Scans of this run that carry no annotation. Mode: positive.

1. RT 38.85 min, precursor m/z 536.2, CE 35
m/z | Relative
518.9 | 1000
343.0 | 292
501.0 | 208
518.3 | 175
325.3 | 68

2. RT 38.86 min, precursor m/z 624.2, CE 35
m/z | Relative
588.9 | 1000
559.0 | 712
541.1 | 148
523.0 | 127
311.1 | 104
590.0 | 92
560.2 | 85
323.1 | 67
505.2 | 36
325.1 | 21

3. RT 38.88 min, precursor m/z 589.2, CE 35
m/z | Relative
559.0 | 1000
311.1 | 282
323.2 | 277
523.1 | 250
541.1 | 233
505.1 | 96
401.2 | 83
335.2 | 69
560.0 | 63
347.2 | 58

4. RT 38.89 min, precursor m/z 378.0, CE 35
m/z | Relative
310.0 | 1000
309.3 | 251
311.1 | 120
308.2 | 76

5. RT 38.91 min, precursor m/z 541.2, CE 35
m/z | Relative
365.2 | 1000
479.2 | 285
523.2 | 177
366.2 | 162
480.3 | 86
407.3 | 79
481.2 | 78
291.1 | 53
303.3 | 53
524.1 | 47

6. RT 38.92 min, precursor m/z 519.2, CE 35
m/z | Relative
343.0 | 1000
501.1 | 863
325.1 | 632
251.0 | 181
483.1 | 166
233.1 | 131
367.2 | 69
427.1 | 67
215.2 | 52
205.2 | 47

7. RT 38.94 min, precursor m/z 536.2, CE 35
m/z | Relative
518.7 | 1000
501.1 | 302
343.1 | 267
325.2 | 98
342.5 | 36
514.4 | 34
483.1 | 28
407.2 | 25
500.4 | 22

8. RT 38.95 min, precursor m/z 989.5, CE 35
m/z | Relative
471.1 | 1000
453.2 | 826
633.1 | 382
615.2 | 366
425.2 | 186
629.2 | 169
441.3 | 112
791.3 | 91
407.2 | 85
647.0 | 75

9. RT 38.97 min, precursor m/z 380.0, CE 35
m/z | Relative
312.0 | 1000
311.0 | 413
310.0 | 167
313.0 | 115

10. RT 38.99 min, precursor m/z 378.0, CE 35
m/z | Relative
310.0 | 1000
309.0 | 150
311.0 | 104
308.0 | 43

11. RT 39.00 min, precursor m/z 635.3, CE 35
m/z | Relative
211.2 | 1000
193.1 | 304
407.0 | 176
459.2 | 137
617.1 | 135
389.0 | 128
231.0 | 114
387.1 | 101
371.1 | 92
424.6 | 71

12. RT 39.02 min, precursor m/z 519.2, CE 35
m/z | Relative
501.0 | 1000
325.1 | 640
343.0 | 555
483.1 | 185
251.0 | 106
427.0 | 70
233.1 | 55
431.2 | 47
269.2 | 30
367.3 | 30

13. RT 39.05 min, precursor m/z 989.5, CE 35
m/z | Relative
471.1 | 1000
453.2 | 896
615.3 | 545
633.1 | 417
629.2 | 151
407.4 | 131
425.2 | 122
454.4 | 99
489.0 | 98
441.2 | 94

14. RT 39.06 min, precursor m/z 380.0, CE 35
m/z | Relative
311.9 | 1000
310.9 | 429
309.9 | 183
312.9 | 129

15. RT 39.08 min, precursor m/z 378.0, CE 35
m/z | Relative
309.9 | 1000
309.1 | 199
311.0 | 122
307.9 | 52

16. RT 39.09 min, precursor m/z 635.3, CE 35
m/z | Relative
211.1 | 1000
193.2 | 253
617.1 | 155
389.0 | 150
459.1 | 134
407.1 | 128
540.9 | 107
212.2 | 93
424.8 | 79
518.9 | 72

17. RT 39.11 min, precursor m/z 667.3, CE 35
m/z | Relative
635.2 | 1000
636.2 | 338
510.1 | 113
452.2 | 99
648.0 | 87
617.2 | 45
453.2 | 40
649.2 | 36
511.3 | 35
495.9 | 34

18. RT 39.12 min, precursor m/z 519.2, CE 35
m/z | Relative
501.0 | 1000
325.2 | 347
343.2 | 246
483.0 | 143
373.2 | 66
473.2 | 61
427.1 | 59
342.5 | 52
503.2 | 50
502.1 | 41

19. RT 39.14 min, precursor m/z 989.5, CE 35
m/z | Relative
471.2 | 1000
453.2 | 727
633.2 | 487
615.1 | 462
629.2 | 214
827.0 | 197
791.0 | 158
651.0 | 146
489.1 | 141
407.3 | 111

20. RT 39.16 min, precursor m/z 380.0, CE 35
m/z | Relative
311.9 | 1000
310.9 | 399
309.9 | 156
312.9 | 100

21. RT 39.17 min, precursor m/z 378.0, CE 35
m/z | Relative
310.0 | 1000
309.3 | 256
311.1 | 131
308.1 | 67

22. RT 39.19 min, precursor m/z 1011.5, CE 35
m/z | Relative
361.0 | 1000
629.4 | 644
673.4 | 622
343.1 | 245
630.6 | 179
362.1 | 167
674.4 | 165
849.5 | 84
379.1 | 59
877.4 | 50

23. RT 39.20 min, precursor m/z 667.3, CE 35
m/z | Relative
635.2 | 1000
636.3 | 312
510.1 | 108
452.2 | 107
617.2 | 43
495.9 | 42
453.2 | 37
511.2 | 29
591.1 | 27

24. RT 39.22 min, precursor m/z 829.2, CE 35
m/z | Relative
783.3 | 1000
669.2 | 896
629.1 | 856
471.2 | 824
809.0 | 410
583.3 | 364
646.6 | 347
665.3 | 345
611.4 | 283
636.3 | 250

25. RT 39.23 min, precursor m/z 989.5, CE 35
m/z | Relative
471.1 | 1000
453.2 | 694
633.2 | 484
615.2 | 370
826.9 | 243
489.1 | 166
629.1 | 162
791.3 | 160
651.2 | 153
808.9 | 129

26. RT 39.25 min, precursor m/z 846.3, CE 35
m/z | Relative
405.1 | 1000
369.1 | 998
775.0 | 990
387.0 | 887
581.1 | 875
569.0 | 798
599.0 | 760
351.3 | 570
339.1 | 486
381.2 | 454

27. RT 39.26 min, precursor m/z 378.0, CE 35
m/z | Relative
310.0 | 1000
309.2 | 237
311.0 | 133
308.1 | 44

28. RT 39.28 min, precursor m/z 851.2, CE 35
m/z | Relative
675.1 | 1000
676.2 | 292
631.2 | 253
632.2 | 84
807.2 | 79
808.2 | 30

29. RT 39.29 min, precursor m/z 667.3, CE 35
m/z | Relative
635.2 | 1000
636.2 | 346
510.1 | 115
452.2 | 113
617.2 | 50
496.0 | 42
453.3 | 36
511.1 | 28
591.2 | 24
478.1 | 22

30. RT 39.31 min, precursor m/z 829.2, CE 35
m/z | Relative
630.1 | 1000
629.1 | 900
809.3 | 890
783.2 | 865
471.2 | 826
583.5 | 685
651.2 | 604
647.2 | 596
811.2 | 552
453.3 | 465

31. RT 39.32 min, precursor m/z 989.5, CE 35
m/z | Relative
471.1 | 1000
453.3 | 663
615.2 | 440
633.1 | 369
826.9 | 264
791.2 | 191
629.3 | 167
651.1 | 163
489.3 | 139
647.0 | 129

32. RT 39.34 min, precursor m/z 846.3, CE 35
m/z | Relative
369.1 | 1000
775.1 | 975
405.0 | 912
599.1 | 867
581.1 | 834
387.0 | 783
569.0 | 646
339.0 | 591
363.1 | 492
381.1 | 465

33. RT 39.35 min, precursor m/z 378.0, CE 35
m/z | Relative
310.0 | 1000
309.2 | 237
311.0 | 123
308.1 | 56

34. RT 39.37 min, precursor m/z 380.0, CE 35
m/z | Relative
312.0 | 1000
311.0 | 407
310.0 | 239
312.9 | 114

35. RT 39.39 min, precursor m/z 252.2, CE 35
m/z | Relative
207.1 | 1000
208.0 | 89
211.0 | 73
175.1 | 47
173.3 | 35
233.1 | 23

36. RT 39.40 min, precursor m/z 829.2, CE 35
m/z | Relative
651.2 | 1000
809.4 | 801
663.4 | 653
783.3 | 621
583.5 | 572
800.2 | 538
777.4 | 377
795.2 | 321
709.9 | 296
810.6 | 276

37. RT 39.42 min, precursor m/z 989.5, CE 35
m/z | Relative
633.1 | 1000
453.2 | 996
471.2 | 927
615.2 | 425
791.1 | 365
970.4 | 345
826.3 | 302
629.2 | 283
650.9 | 275
962.9 | 273

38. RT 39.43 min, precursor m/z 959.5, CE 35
m/z | Relative
813.1 | 1000
615.2 | 637
633.0 | 553
457.2 | 466
439.3 | 348
621.1 | 154
421.4 | 138
797.1 | 110
597.3 | 106
650.9 | 94

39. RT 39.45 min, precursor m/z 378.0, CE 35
m/z | Relative
310.0 | 1000
309.1 | 176
311.1 | 107
308.0 | 53

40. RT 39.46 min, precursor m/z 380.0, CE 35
m/z | Relative
312.0 | 1000
311.0 | 430
310.0 | 260
313.0 | 124

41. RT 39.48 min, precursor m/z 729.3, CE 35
m/z | Relative
693.0 | 1000
339.1 | 496
414.9 | 465
711.3 | 418
697.1 | 415
553.0 | 306
572.1 | 276
307.1 | 242
669.3 | 241
369.0 | 229

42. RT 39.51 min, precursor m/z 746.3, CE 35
m/z | Relative
711.1 | 1000
535.1 | 245
693.1 | 52
517.3 | 40
728.7 | 26

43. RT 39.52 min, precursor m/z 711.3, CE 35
m/z | Relative
517.2 | 1000
499.1 | 755
267.2 | 307
359.2 | 254
285.1 | 196
518.2 | 183
341.2 | 141
500.2 | 129
535.2 | 114
425.2 | 109

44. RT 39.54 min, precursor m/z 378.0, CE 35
m/z | Relative
310.0 | 1000
309.2 | 243
311.0 | 116
308.0 | 49

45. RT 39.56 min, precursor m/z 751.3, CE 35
m/z | Relative
575.3 | 1000
576.3 | 229
733.2 | 183
617.3 | 108
399.3 | 80
734.4 | 47
557.2 | 38
715.3 | 32
671.4 | 29
618.3 | 24

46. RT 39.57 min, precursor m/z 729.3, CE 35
m/z | Relative
692.9 | 1000
415.0 | 537
663.0 | 288
694.1 | 257
572.0 | 161
697.1 | 146
416.1 | 130
534.9 | 117
644.9 | 109
445.0 | 105

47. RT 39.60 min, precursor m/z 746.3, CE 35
m/z | Relative
711.1 | 1000
535.2 | 210
693.2 | 39
517.2 | 36

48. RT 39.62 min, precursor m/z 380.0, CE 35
m/z | Relative
311.9 | 1000
311.0 | 435
310.0 | 227
312.9 | 130

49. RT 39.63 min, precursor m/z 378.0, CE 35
m/z | Relative
309.9 | 1000
309.1 | 196
310.9 | 117
308.0 | 58

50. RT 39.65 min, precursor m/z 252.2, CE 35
m/z | Relative
207.1 | 1000
208.2 | 88
175.1 | 48
211.1 | 35

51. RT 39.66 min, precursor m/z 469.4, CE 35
m/z | Relative
309.0 | 1000
185.1 | 899
387.1 | 666
387.8 | 450
235.2 | 197
325.3 | 190
450.5 | 163
389.2 | 119
449.2 | 106
443.2 | 99

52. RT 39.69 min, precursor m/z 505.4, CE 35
m/z | Relative
486.2 | 1000
487.3 | 770
459.1 | 359
389.0 | 302
494.8 | 288
488.3 | 258
371.2 | 231
460.2 | 230
461.1 | 228
415.1 | 224

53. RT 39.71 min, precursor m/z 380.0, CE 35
m/z | Relative
312.0 | 1000
311.1 | 591
310.0 | 425
312.9 | 130

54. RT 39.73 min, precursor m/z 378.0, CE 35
m/z | Relative
310.0 | 1000
309.2 | 207
311.0 | 109
308.0 | 54

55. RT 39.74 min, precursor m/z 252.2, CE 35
m/z | Relative
207.1 | 1000
208.1 | 87
211.0 | 43
175.0 | 35
174.0 | 22

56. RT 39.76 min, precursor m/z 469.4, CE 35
m/z | Relative
309.1 | 1000
185.1 | 733
382.1 | 668
424.3 | 601
451.1 | 307
235.3 | 284
387.0 | 241
450.2 | 216
453.0 | 186
452.1 | 181

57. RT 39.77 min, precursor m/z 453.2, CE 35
m/z | Relative
291.1 | 1000
273.1 | 70
167.1 | 68
292.2 | 67
149.1 | 27

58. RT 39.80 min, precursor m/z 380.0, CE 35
m/z | Relative
312.0 | 1000
311.0 | 409
310.0 | 142
313.0 | 133

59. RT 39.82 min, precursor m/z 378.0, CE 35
m/z | Relative
309.9 | 1000
309.1 | 205
310.9 | 126
308.0 | 55

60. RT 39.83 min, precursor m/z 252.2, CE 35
m/z | Relative
207.1 | 1000
208.2 | 84
175.0 | 72
211.0 | 51
235.0 | 24
174.1 | 23

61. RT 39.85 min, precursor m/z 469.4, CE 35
m/z | Relative
382.1 | 1000
424.2 | 597
235.1 | 567
451.1 | 305
450.1 | 276
185.1 | 255
356.1 | 232
452.1 | 222
309.2 | 221
425.2 | 206

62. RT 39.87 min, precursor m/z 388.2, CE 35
m/z | Relative
334.9 | 1000
231.0 | 668
213.1 | 303
249.0 | 229
352.9 | 213
371.2 | 183
336.0 | 167
248.4 | 125
127.0 | 124
317.1 | 102

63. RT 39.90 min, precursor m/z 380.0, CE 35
m/z | Relative
311.9 | 1000
310.9 | 397
309.9 | 201
313.0 | 125

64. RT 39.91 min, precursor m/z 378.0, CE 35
m/z | Relative
309.9 | 1000
309.1 | 234
310.9 | 132
308.0 | 54

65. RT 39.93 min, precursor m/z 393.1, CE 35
m/z | Relative
349.2 | 1000
350.2 | 159
307.1 | 50
331.0 | 24

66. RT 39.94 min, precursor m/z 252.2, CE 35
m/z | Relative
207.1 | 1000
208.2 | 91
175.1 | 64
195.1 | 28
205.2 | 28
211.1 | 27
174.1 | 24
173.1 | 24

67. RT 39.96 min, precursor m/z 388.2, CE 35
m/z | Relative
335.0 | 1000
231.0 | 611
213.1 | 238
249.0 | 214
352.8 | 197
336.1 | 146
317.0 | 117
248.3 | 105
127.1 | 95
189.1 | 78

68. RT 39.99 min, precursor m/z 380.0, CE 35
m/z | Relative
312.0 | 1000
311.0 | 378
309.9 | 127
313.0 | 123

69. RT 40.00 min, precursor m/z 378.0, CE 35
m/z | Relative
310.0 | 1000
309.1 | 182
310.9 | 136
308.1 | 48

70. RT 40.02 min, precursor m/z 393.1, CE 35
m/z | Relative
349.1 | 1000
350.2 | 159
307.2 | 54
331.2 | 21

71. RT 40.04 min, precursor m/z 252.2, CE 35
m/z | Relative
207.1 | 1000
208.1 | 87
175.1 | 52
173.0 | 25
174.1 | 24
235.1 | 24

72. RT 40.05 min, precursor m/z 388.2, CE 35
m/z | Relative
335.0 | 1000
231.0 | 682
213.0 | 318
352.8 | 239
249.0 | 235
336.0 | 196
371.3 | 165
127.1 | 118
317.0 | 112
248.2 | 110

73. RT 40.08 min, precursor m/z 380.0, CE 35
m/z | Relative
312.0 | 1000
311.0 | 404
310.0 | 201
313.0 | 114

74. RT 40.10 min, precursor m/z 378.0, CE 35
m/z | Relative
309.9 | 1000
309.1 | 222
311.0 | 140
307.9 | 47

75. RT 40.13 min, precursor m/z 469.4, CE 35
m/z | Relative
451.1 | 1000
235.2 | 938
450.2 | 790
382.0 | 739
452.2 | 680
315.1 | 478
439.2 | 371
449.1 | 351
309.0 | 344
458.7 | 321

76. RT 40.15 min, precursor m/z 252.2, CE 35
m/z | Relative
207.0 | 1000
208.2 | 99
175.1 | 46
174.2 | 32
195.1 | 25

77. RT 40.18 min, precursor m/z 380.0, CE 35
m/z | Relative
312.0 | 1000
311.0 | 445
310.0 | 243
313.1 | 104

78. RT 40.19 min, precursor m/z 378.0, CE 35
m/z | Relative
310.0 | 1000
309.2 | 257
311.0 | 125
308.1 | 51

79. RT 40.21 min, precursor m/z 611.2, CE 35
m/z | Relative
448.2 | 1000
397.2 | 897
398.3 | 300
577.3 | 270
449.2 | 239
195.1 | 181
436.2 | 163
365.3 | 121
399.1 | 116
368.1 | 110

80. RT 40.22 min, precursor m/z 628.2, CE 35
m/z | Relative
273.1 | 1000
434.9 | 870
399.0 | 675
610.7 | 469
417.0 | 321
557.0 | 284
381.1 | 224
339.1 | 212
539.1 | 167
575.0 | 140

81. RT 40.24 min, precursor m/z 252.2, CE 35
m/z | Relative
207.0 | 1000
208.1 | 85
175.1 | 29

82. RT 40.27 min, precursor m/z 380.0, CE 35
m/z | Relative
312.0 | 1000
311.0 | 416
310.0 | 246
313.1 | 105

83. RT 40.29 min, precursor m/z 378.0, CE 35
m/z | Relative
310.0 | 1000
309.0 | 124
311.0 | 103
308.0 | 41

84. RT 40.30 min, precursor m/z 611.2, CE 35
m/z | Relative
397.2 | 1000
448.2 | 946
577.3 | 284
398.2 | 265
449.2 | 257
399.2 | 199
368.1 | 150
435.0 | 147
436.2 | 146
195.1 | 141

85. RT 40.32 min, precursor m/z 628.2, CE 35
m/z | Relative
273.1 | 1000
434.9 | 805
399.0 | 590
610.7 | 507
416.9 | 350
556.9 | 244
497.0 | 187
381.0 | 186
339.1 | 174
539.0 | 138

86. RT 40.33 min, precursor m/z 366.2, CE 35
m/z | Relative
313.0 | 1000
330.9 | 742
295.1 | 420
269.1 | 234
249.0 | 152
314.0 | 143
332.0 | 81
231.1 | 80
296.2 | 76
209.1 | 73

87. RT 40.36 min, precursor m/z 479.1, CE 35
m/z | Relative
317.2 | 1000
438.0 | 61
318.1 | 37

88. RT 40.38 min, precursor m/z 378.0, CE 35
m/z | Relative
309.9 | 1000
309.1 | 212
310.9 | 148
308.1 | 53

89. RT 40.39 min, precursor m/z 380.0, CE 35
m/z | Relative
311.9 | 1000
311.0 | 433
310.0 | 216
313.0 | 122

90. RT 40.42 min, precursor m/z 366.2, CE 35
m/z | Relative
313.1 | 1000
330.9 | 765
295.1 | 459
269.2 | 267
249.0 | 154
314.1 | 140
209.2 | 96
231.0 | 80
332.0 | 76
296.1 | 68

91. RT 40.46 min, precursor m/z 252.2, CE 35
m/z | Relative
207.1 | 1000
208.0 | 93
174.9 | 63
195.1 | 22
173.5 | 22

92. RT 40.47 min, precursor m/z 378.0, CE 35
m/z | Relative
310.0 | 1000
309.2 | 229
311.0 | 115
308.1 | 55

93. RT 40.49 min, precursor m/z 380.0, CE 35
m/z | Relative
311.9 | 1000
311.0 | 433
310.0 | 181
313.0 | 145

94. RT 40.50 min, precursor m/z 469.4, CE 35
m/z | Relative
309.1 | 1000
387.2 | 801
235.3 | 185
185.0 | 176
438.3 | 101
451.3 | 62
388.2 | 46
410.3 | 38
453.1 | 37
427.1 | 36

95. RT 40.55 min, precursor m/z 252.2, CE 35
m/z | Relative
207.1 | 1000
208.1 | 76
175.1 | 35

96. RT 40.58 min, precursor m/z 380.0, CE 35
m/z | Relative
312.0 | 1000
310.9 | 427
309.9 | 174
312.9 | 109

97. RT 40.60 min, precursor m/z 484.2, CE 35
m/z | Relative
338.8 | 1000
320.8 | 733
442.0 | 340
320.2 | 155
163.0 | 126
444.1 | 79
302.9 | 65
443.0 | 56
339.8 | 46
145.0 | 44

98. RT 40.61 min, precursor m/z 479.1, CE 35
m/z | Relative
317.1 | 1000
437.9 | 64
318.1 | 37

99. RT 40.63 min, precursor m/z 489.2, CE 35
m/z | Relative
313.2 | 1000
314.3 | 149

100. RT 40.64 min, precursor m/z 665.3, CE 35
m/z | Relative
647.1 | 1000
615.2 | 82
648.1 | 39
633.1 | 35

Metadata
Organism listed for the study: Lotus japonicus
MS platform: LTQ-FT (Thermo Fisher Scientific)
Run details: tissue: stem; organism: Lotus japonicus; ecotype: B-129
Title: Metabolic profiling of flavonoids in Lotus japonicus
